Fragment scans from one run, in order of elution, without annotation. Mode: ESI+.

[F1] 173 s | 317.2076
84.0447 → 10.91, 97.0650 → 4.16, 98.0603 → 1.55, 116.0709 → 18.27, 130.0502 → 7.63, 144.0657 → 1.50, 145.0497 → 1.12, 162.0765 → 11.05, 180.1026 → 1.06, 212.1291 → 0.80, 230.1390 → 1.59, 258.1345 → 0.80, 271.2010 → 0.87, 317.2082 → 100.00

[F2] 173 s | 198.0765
124.0760 → 1.36, 138.0549 → 1.80, 138.0911 → 1.75, 140.0342 → 1.70, 152.1073 → 1.24, 152.1433 → 2.02, 166.1232 → 1.85, 168.0295 → 13.95, 180.0654 → 2.65, 180.1008 → 1.96, 180.1369 → 1.57, 182.0456 → 1.42, 183.0530 → 100.00, 198.0763 → 91.41

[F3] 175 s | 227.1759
83.0858 → 4.02, 100.1122 → 100.00, 105.0701 → 1.40, 117.1388 → 1.58, 139.0865 → 1.72, 209.1652 → 32.03, 227.1758 → 45.68

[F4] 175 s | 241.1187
130.0864 → 6.13, 164.0947 → 9.15, 180.0660 → 8.01, 181.0615 → 4.63, 181.0986 → 4.81, 182.0684 → 6.09, 182.1052 → 8.80, 193.0611 → 16.85, 195.0770 → 40.31, 197.1291 → 10.28, 208.0847 → 47.97, 223.1106 → 12.16, 226.0952 → 45.97, 241.1189 → 100.00

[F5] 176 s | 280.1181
174.0918 → 5.96, 188.0709 → 7.25, 189.0787 → 8.05, 202.0864 → 8.66, 216.0666 → 7.83, 216.1021 → 14.63, 234.1104 → 8.41, 244.0967 → 14.99, 248.0921 → 100.00, 262.0720 → 6.23, 262.1078 → 32.08, 262.1494 → 6.99, 262.1821 → 9.62, 280.1183 → 99.36

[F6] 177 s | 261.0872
102.0918 → 2.01, 146.0604 → 3.33, 158.0604 → 11.76, 173.0713 → 88.09, 174.0553 → 55.52, 190.0504 → 1.88, 202.0502 → 100.00, 215.0822 → 30.91, 219.0773 → 5.10, 229.0650 → 2.02, 233.0926 → 11.21, 243.0773 → 8.69, 243.1151 → 3.72, 261.0873 → 22.35

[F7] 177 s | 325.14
124.0759 → 17.40, 136.0759 → 49.34, 153.1026 → 25.75, 173.0960 → 13.44, 218.1179 → 16.08, 261.1219 → 13.15, 262.1078 → 15.64, 278.1395 → 16.71, 279.1336 → 21.42, 290.1032 → 12.31, 307.1282 → 55.69, 307.1656 → 21.12, 308.1133 → 20.38, 325.1399 → 100.00

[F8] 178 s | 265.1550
120.0810 → 24.66, 138.1024 → 1.65, 174.0912 → 1.95, 203.1186 → 2.67, 219.1141 → 2.99, 219.1500 → 13.18, 220.0979 → 1.58, 229.1358 → 2.84, 233.1294 → 1.61, 247.1095 → 11.99, 247.1446 → 49.58, 248.0921 → 1.42, 248.1287 → 1.48, 265.1557 → 100.00

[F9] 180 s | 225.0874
94.0653 → 2.64, 122.0602 → 4.71, 123.0554 → 8.29, 135.0551 → 2.66, 136.0634 → 28.03, 137.0711 → 2.70, 138.0791 → 14.14, 151.0869 → 100.00, 164.0583 → 25.00, 179.0820 → 70.02, 181.0762 → 12.93, 182.0689 → 4.98, 197.0925 → 24.69, 225.0884 → 21.72

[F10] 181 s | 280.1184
87.0444 → 8.23, 141.0912 → 19.77, 165.1030 → 10.82, 188.0708 → 13.79, 189.0786 → 8.68, 209.1174 → 15.32, 216.1023 → 9.89, 227.1280 → 13.67, 234.1114 → 8.11, 244.0970 → 8.18, 248.0921 → 100.00, 262.1081 → 37.63, 262.1837 → 9.07, 280.1188 → 92.43

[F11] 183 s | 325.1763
124.0760 → 14.26, 136.0760 → 100.00, 153.1025 → 62.55, 155.0707 → 16.42, 173.0961 → 13.64, 218.1181 → 19.84, 250.1444 → 14.04, 262.1078 → 13.76, 278.1390 → 41.46, 279.1330 → 11.10, 307.1283 → 27.98, 307.1655 → 19.21, 308.1132 → 12.60, 325.1781 → 92.04

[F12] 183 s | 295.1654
101.0599 → 1.92, 110.0603 → 2.31, 120.0810 → 3.63, 124.0758 → 2.04, 161.1076 → 11.99, 166.0864 → 2.12, 217.1354 → 2.56, 221.1292 → 6.62, 236.1522 → 11.10, 249.1604 → 4.87, 250.1439 → 2.90, 277.1188 → 4.57, 277.1544 → 5.87, 295.1653 → 100.00

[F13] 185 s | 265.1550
124.0761 → 0.80, 142.0865 → 1.19, 174.0555 → 0.85, 177.1032 → 1.74, 178.1099 → 1.40, 203.1557 → 1.00, 219.1152 → 0.76, 219.1499 → 20.64, 220.0971 → 0.83, 229.1343 → 2.07, 247.1445 → 73.78, 265.1549 → 100.00

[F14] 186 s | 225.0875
94.0653 → 2.61, 122.0602 → 4.45, 123.0554 → 9.38, 135.0553 → 2.53, 136.0633 → 30.40, 138.0790 → 14.67, 151.0869 → 100.00, 163.0504 → 3.15, 164.0583 → 26.10, 166.0741 → 2.12, 179.0818 → 71.83, 182.0689 → 5.39, 197.0924 → 26.46, 225.0883 → 20.57

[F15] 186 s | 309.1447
160.0761 → 12.78, 162.0917 → 10.27, 202.1230 → 15.08, 218.1180 → 9.97, 230.1180 → 20.95, 247.1446 → 33.89, 248.1289 → 11.56, 263.1396 → 11.15, 265.1550 → 59.18, 277.0755 → 8.14, 277.1187 → 11.17, 291.1338 → 32.96, 292.1170 → 8.44, 309.1449 → 100.00

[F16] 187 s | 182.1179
108.0806 → 2.01, 121.0884 → 1.09, 122.0602 → 1.64, 124.0755 → 1.20, 124.1120 → 1.26, 136.0758 → 4.43, 136.1119 → 2.11, 140.0707 → 3.18, 149.0838 → 2.88, 150.0914 → 1.08, 154.0865 → 3.48, 164.0711 → 2.77, 164.1073 → 100.00, 182.1177 → 48.51

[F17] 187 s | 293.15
95.0492 → 1.92, 124.0762 → 2.29, 147.0915 → 6.89, 150.0915 → 3.04, 233.1319 → 2.31, 247.1442 → 4.06, 248.1286 → 2.48, 257.1281 → 3.52, 261.1239 → 5.73, 265.1545 → 2.07, 275.1053 → 5.19, 275.1393 → 18.44, 276.1241 → 3.12, 293.1506 → 100.00

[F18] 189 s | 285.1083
166.0501 → 7.46, 180.0660 → 6.79, 193.0611 → 26.17, 195.0768 → 36.06, 195.1139 → 6.65, 208.0846 → 26.98, 221.0935 → 26.12, 226.0951 → 11.65, 239.0665 → 15.49, 239.1032 → 49.90, 241.1184 → 6.98, 267.0985 → 21.69, 270.0850 → 6.64, 285.1083 → 100.00

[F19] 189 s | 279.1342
120.0810 → 3.48, 124.0762 → 2.96, 147.0919 → 100.00, 149.0237 → 4.27, 233.1320 → 6.73, 234.1127 → 4.36, 243.1147 → 5.73, 247.1102 → 3.47, 247.1434 → 2.91, 261.0930 → 4.71, 261.1245 → 29.27, 261.1599 → 6.63, 262.1077 → 4.03, 279.1349 → 72.85

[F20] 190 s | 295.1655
136.0620 → 2.15, 206.1415 → 2.93, 217.1348 → 6.43, 221.1292 → 16.05, 236.1523 → 25.02, 249.1599 → 6.67, 250.1442 → 19.24, 264.1470 → 2.09, 265.1547 → 4.21, 277.1187 → 5.40, 277.1543 → 12.35, 278.1025 → 2.21, 278.1384 → 5.20, 295.1655 → 100.00

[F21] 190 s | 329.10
162.0791 → 11.94, 191.0450 → 6.81, 195.0776 → 11.96, 206.0688 → 37.38, 219.0773 → 31.59, 225.0519 → 8.83, 237.0881 → 36.67, 240.0744 → 14.07, 247.0974 → 7.42, 265.0833 → 19.01, 283.0928 → 100.00, 311.0874 → 16.66, 312.1100 → 6.46, 329.0990 → 51.12

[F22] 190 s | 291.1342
75.0444 → 26.20, 113.0600 → 12.11, 146.0603 → 31.01, 176.1074 → 21.34, 181.0865 → 12.38, 187.0871 → 16.02, 188.0709 → 64.75, 231.1141 → 20.89, 245.1306 → 15.09, 259.1082 → 15.69, 273.0872 → 15.16, 273.1234 → 19.58, 273.1599 → 10.63, 291.1347 → 100.00

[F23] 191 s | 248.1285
100.0759 → 1.13, 153.0912 → 1.06, 167.0704 → 1.12, 174.1129 → 1.04, 185.0810 → 1.08, 187.0994 → 1.33, 188.1070 → 3.40, 202.1229 → 12.33, 213.0761 → 1.22, 213.1125 → 1.26, 230.1180 → 28.73, 230.1519 → 2.75, 246.1132 → 2.46, 248.1288 → 100.00

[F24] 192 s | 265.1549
150.0916 → 2.07, 176.1078 → 2.27, 179.1181 → 3.31, 201.1409 → 2.88, 214.1101 → 2.30, 219.1136 → 4.44, 219.1391 → 3.28, 220.0970 → 2.37, 229.1345 → 31.84, 247.1084 → 6.85, 247.1443 → 36.13, 248.0919 → 2.33, 248.1275 → 2.24, 265.1555 → 100.00

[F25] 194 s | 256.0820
87.0442 → 2.34, 107.0493 → 1.38, 175.0968 → 3.47, 182.0451 → 4.67, 194.0450 → 6.19, 195.0529 → 16.87, 197.0685 → 9.30, 210.0764 → 100.00, 238.0719 → 1.70, 256.0819 → 30.79

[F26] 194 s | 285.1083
134.0970 → 7.47, 166.0503 → 7.67, 180.0664 → 6.54, 193.0612 → 20.70, 195.0768 → 31.23, 208.0842 → 22.06, 221.0958 → 17.29, 226.0949 → 10.20, 239.0689 → 10.50, 239.1041 → 45.80, 267.0990 → 20.52, 268.1176 → 8.30, 270.0846 → 5.97, 285.1079 → 100.00

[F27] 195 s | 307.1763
83.0494 → 7.03, 91.0544 → 6.84, 101.0599 → 8.84, 115.0868 → 11.18, 116.0708 → 10.40, 126.1028 → 7.40, 129.1024 → 11.76, 172.1084 → 14.07, 189.1353 → 10.64, 233.1293 → 8.51, 234.1130 → 14.21, 253.1437 → 8.78, 290.1502 → 6.48, 307.1746 → 100.00

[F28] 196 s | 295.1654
123.0796 → 2.70, 136.0759 → 15.50, 217.1350 → 7.26, 221.1305 → 3.16, 234.1369 → 4.28, 236.1524 → 9.22, 245.1292 → 5.16, 249.1242 → 2.80, 249.1603 → 14.32, 263.1422 → 6.02, 277.1197 → 7.06, 277.1551 → 27.25, 278.1027 → 4.23, 295.1664 → 100.00

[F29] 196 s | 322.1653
138.1285 → 1.19, 202.1234 → 1.01, 230.1542 → 4.22, 244.0965 → 1.29, 258.1119 → 0.91, 258.1494 → 2.27, 276.1240 → 3.09, 276.1598 → 3.92, 286.1449 → 0.89, 290.1013 → 1.07, 304.1193 → 2.33, 304.1555 → 4.35, 304.1916 → 1.06, 322.1654 → 100.00

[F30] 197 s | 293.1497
85.0287 → 2.94, 124.0760 → 2.51, 138.0916 → 2.08, 215.1187 → 2.08, 233.1324 → 2.63, 243.1133 → 3.40, 247.1466 → 3.21, 248.1284 → 2.68, 257.1278 → 2.95, 261.1238 → 6.62, 275.1039 → 3.98, 275.1392 → 24.11, 276.1239 → 3.01, 293.1505 → 100.00

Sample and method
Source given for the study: environmental samples
Acquired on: Q Exactive
Study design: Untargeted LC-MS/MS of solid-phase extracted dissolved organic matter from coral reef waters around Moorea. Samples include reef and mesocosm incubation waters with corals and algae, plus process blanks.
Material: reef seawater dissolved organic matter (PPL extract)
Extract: solid-phase extraction (PPL)
Setting: coral reef, Moorea
Data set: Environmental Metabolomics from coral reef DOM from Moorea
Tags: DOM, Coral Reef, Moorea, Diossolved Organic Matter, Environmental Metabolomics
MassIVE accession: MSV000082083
